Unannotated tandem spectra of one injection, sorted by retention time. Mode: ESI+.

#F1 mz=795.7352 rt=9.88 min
(494.4265, 19) (495.4334, 54) (496.4397, 74) (497.4448, 76) (498.4469, 50) (519.4385, 18) (520.4409, 45) (521.4459, 96) (522.4493, 79) (523.4603, 27) (524.4639, 21) (548.4734, 16) (549.4749, 48) (550.4807, 40) (575.5004, 16) (576.5011, 43) (577.5079, 84) (578.5106, 100)

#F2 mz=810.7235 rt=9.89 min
(59.0633, 9) (184.0735, 100) (495.4322, 4) (521.4528, 6) (523.4670, 22) (550.4849, 6) (551.4995, 36) (577.5181, 5) (578.5172, 4) (579.5250, 8) (579.5536, 4) (627.5997, 4) (751.5120, 7)

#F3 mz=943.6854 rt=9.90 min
(195.0362, 22) (201.1642, 6) (267.2112, 5) (285.2210, 6) (311.2386, 5) (313.2735, 13) (314.2771, 6) (339.2879, 5) (597.4846, 40) (598.4887, 69) (621.4854, 6) (622.4875, 13) (623.4998, 54) (624.5047, 100) (669.4861, 8) (670.4879, 20) (926.7243, 38) (940.7178, 6)

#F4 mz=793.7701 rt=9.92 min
(263.2371, 5) (493.4236, 19) (494.4277, 31) (495.4394, 58) (496.4424, 85) (519.4391, 54) (520.4423, 89) (521.4541, 14) (522.4579, 27) (547.4698, 17) (548.4736, 39) (549.4843, 4) (550.4886, 10) (575.5010, 43) (576.5039, 100) (578.5197, 9) (604.5355, 9) (776.6799, 7)

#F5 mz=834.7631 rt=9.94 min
(59.0634, 100) (60.0657, 6) (184.0739, 10) (577.5177, 4) (817.6874, 27) (832.0603, 4)

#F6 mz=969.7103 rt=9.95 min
(195.0360, 37) (201.1641, 5) (267.2113, 4) (311.2367, 5) (337.2739, 4) (339.2885, 17) (340.2923, 8) (622.4914, 6) (623.5010, 59) (624.5044, 100) (647.4999, 10) (648.5013, 22) (649.5155, 42) (650.5196, 85) (669.4857, 8) (670.4860, 21) (672.5035, 5) (952.7420, 40)

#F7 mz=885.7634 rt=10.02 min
(59.0636, 19) (868.7277, 1) (882.9074, 1) (885.7535, 100)

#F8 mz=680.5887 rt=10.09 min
(295.2306, 8) (369.3516, 100) (551.3298, 6) (607.3840, 6) (663.4531, 22) (663.5689, 17)

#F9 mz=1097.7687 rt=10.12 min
(116.9693, 4) (195.0369, 98) (903.7281, 8) (925.7212, 11) (1097.7698, 100)

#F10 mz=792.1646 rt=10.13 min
(184.0775, 10) (195.0349, 22) (492.5075, 36) (493.4195, 37) (495.4335, 76) (495.4537, 13) (510.5123, 10) (519.4326, 100) (519.4615, 10) (521.4521, 16) (547.4796, 29) (549.4741, 38) (551.4946, 18) (575.5060, 85) (603.5485, 30) (773.6475, 40) (774.7271, 17) (774.7659, 40)

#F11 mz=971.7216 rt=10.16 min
(116.9694, 4) (195.0363, 83) (311.2393, 5) (339.2886, 11) (341.3046, 6) (623.4969, 18) (624.5041, 26) (625.5142, 55) (626.5172, 100) (649.5137, 23) (650.5200, 40) (651.5310, 15) (652.5368, 26) (670.4865, 6) (671.5021, 6) (672.4980, 8) (698.5203, 12) (954.7573, 38)

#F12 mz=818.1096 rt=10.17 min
(184.0744, 39) (252.2692, 19) (261.2211, 12) (518.5311, 66) (519.4323, 84) (521.4490, 97) (523.4719, 58) (538.5554, 11) (545.4510, 54) (547.4794, 25) (551.5048, 100) (573.4914, 38) (575.4919, 44) (577.5353, 18) (601.5115, 49) (759.5654, 17) (800.7909, 69) (801.7017, 17)

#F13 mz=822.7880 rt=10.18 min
(521.4541, 31) (522.4590, 71) (523.4647, 91) (524.4745, 74) (525.4776, 73) (547.4701, 27) (548.4746, 86) (549.4783, 100) (550.4896, 30) (551.4930, 34) (575.5023, 18) (576.5056, 65) (577.5091, 86) (578.5200, 11) (579.5237, 15) (604.5371, 25) (605.5399, 40) (805.7156, 10)

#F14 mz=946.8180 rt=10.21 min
(203.1802, 4) (269.2263, 4) (287.2371, 4) (311.2377, 5) (337.2734, 3) (339.2898, 13) (599.5012, 9) (601.5170, 100) (623.4999, 13) (625.5172, 69) (627.5318, 17) (645.4859, 4) (647.5010, 31) (649.5166, 23) (673.5168, 8) (911.7421, 3) (929.7546, 35) (943.7420, 4)

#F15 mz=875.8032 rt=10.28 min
(262.2245, 4) (573.4839, 5) (574.4879, 22) (575.4937, 53) (576.5008, 82) (577.5082, 100) (578.5126, 97) (579.5223, 44) (580.5255, 33) (599.4966, 10) (600.5045, 42) (601.5074, 91) (602.5114, 84) (603.5224, 13) (604.5261, 11) (840.7375, 12) (858.7500, 79) (872.9624, 5)

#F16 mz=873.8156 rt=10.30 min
(261.2226, 12) (262.2251, 7) (313.2745, 8) (339.2900, 6) (550.4903, 7) (573.4864, 46) (574.4896, 70) (575.5007, 70) (576.5034, 92) (577.5168, 57) (578.5196, 81) (599.5013, 70) (600.5040, 100) (601.5182, 13) (602.5203, 28) (838.7343, 18) (856.7427, 83) (870.9619, 8)

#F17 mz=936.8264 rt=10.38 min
(339.2914, 9) (575.4942, 5) (577.5187, 10) (589.5179, 18) (591.5298, 73) (603.5323, 79) (615.5279, 13) (617.5482, 17) (623.5026, 8) (634.6528, 5) (635.5007, 12) (637.5163, 66) (639.5313, 16) (649.5167, 23) (651.5269, 6) (854.7234, 100) (918.8523, 10) (919.7715, 55)

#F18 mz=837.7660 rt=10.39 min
(59.0631, 4) (537.4816, 7) (538.4874, 10) (549.4870, 3) (550.4809, 2) (550.4970, 1) (563.5011, 6) (564.4996, 12) (565.5146, 2) (566.5231, 2) (577.5200, 3) (578.5199, 6) (580.5283, 1) (591.5242, 1) (592.5361, 3) (778.6005, 1) (827.7003, 2) (837.7623, 100)

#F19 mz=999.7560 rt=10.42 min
(116.9683, 4) (195.0357, 79) (652.5406, 2) (653.5458, 3) (654.5488, 4) (879.7298, 2) (982.7934, 4) (999.7699, 100)

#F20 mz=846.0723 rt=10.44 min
(184.0711, 18) (546.5444, 24) (546.5642, 91) (547.4656, 71) (548.4807, 34) (549.4880, 100) (551.5175, 20) (572.5748, 48) (573.4630, 86) (573.4896, 55) (574.5945, 76) (575.4998, 55) (600.6409, 21) (601.5012, 50) (787.5901, 24) (787.6535, 24) (788.6282, 24) (828.8259, 91)

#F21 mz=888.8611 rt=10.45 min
(565.5172, 12) (566.5204, 18) (567.5281, 14) (573.4897, 16) (575.4982, 48) (577.5132, 51) (588.5098, 17) (589.5154, 32) (590.5151, 17) (591.5264, 31) (600.5043, 21) (601.5134, 72) (603.5260, 37) (615.5301, 23) (632.6320, 32) (870.8529, 100) (871.7645, 37) (888.8646, 70)

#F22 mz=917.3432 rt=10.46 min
(611.8784, 21) (612.8823, 100) (613.8894, 76) (614.8947, 13) (917.3400, 83)

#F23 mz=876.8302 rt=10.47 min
(263.2376, 4) (264.2411, 3) (265.2510, 3) (575.5021, 37) (576.5052, 89) (577.5094, 98) (578.5198, 81) (579.5234, 82) (601.5178, 32) (602.5208, 91) (603.5237, 100) (604.5377, 9) (605.5396, 11) (841.7494, 6) (859.7630, 33) (873.9727, 6)

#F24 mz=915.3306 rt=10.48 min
(609.8661, 7) (610.8715, 61) (611.8784, 64) (612.8842, 42) (613.8902, 16) (614.8944, 2) (915.3293, 100)

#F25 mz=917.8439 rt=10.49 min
(611.8792, 5) (612.8847, 60) (613.8904, 100) (614.8939, 12)

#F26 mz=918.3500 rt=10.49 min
(611.8901, 4) (612.8853, 28) (613.8896, 100) (614.8978, 27) (918.3472, 76)

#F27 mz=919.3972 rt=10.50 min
(612.8841, 7) (613.8908, 72) (614.8941, 100) (615.8997, 9)

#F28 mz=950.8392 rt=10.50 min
(313.2513, 10) (339.2876, 12) (577.5176, 40) (601.5184, 3) (603.5339, 100) (605.5473, 13) (623.5016, 6) (625.5171, 8) (627.5356, 6) (629.5493, 22) (631.5629, 19) (649.5165, 17) (651.5330, 69) (653.5471, 13) (677.5486, 24) (915.7762, 4) (933.7886, 55) (947.7548, 4)

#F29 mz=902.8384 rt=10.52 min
(577.5129, 9) (578.5200, 13) (579.5237, 11) (599.5027, 5) (600.5045, 17) (601.5142, 43) (602.5205, 84) (603.5247, 100) (604.5363, 56) (605.5400, 63) (606.5499, 8) (607.5552, 9) (627.5291, 4) (628.5369, 14) (629.5399, 19) (867.7654, 7) (885.7773, 46) (899.9080, 4)

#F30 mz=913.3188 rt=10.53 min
(264.2679, 1) (591.5326, 4) (592.5363, 2) (607.8497, 2) (608.8597, 25) (609.8649, 29) (610.8717, 23) (611.8771, 18) (612.8815, 10) (613.8912, 4) (625.5179, 1) (639.5377, 1) (894.8618, 4) (895.7668, 1) (895.8674, 2) (896.7701, 1) (905.7529, 3) (913.3170, 100)

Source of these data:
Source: Homo sapiens
Material: fasted plasma
Clinical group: healthy control
Method: positive mode QTOF
Title: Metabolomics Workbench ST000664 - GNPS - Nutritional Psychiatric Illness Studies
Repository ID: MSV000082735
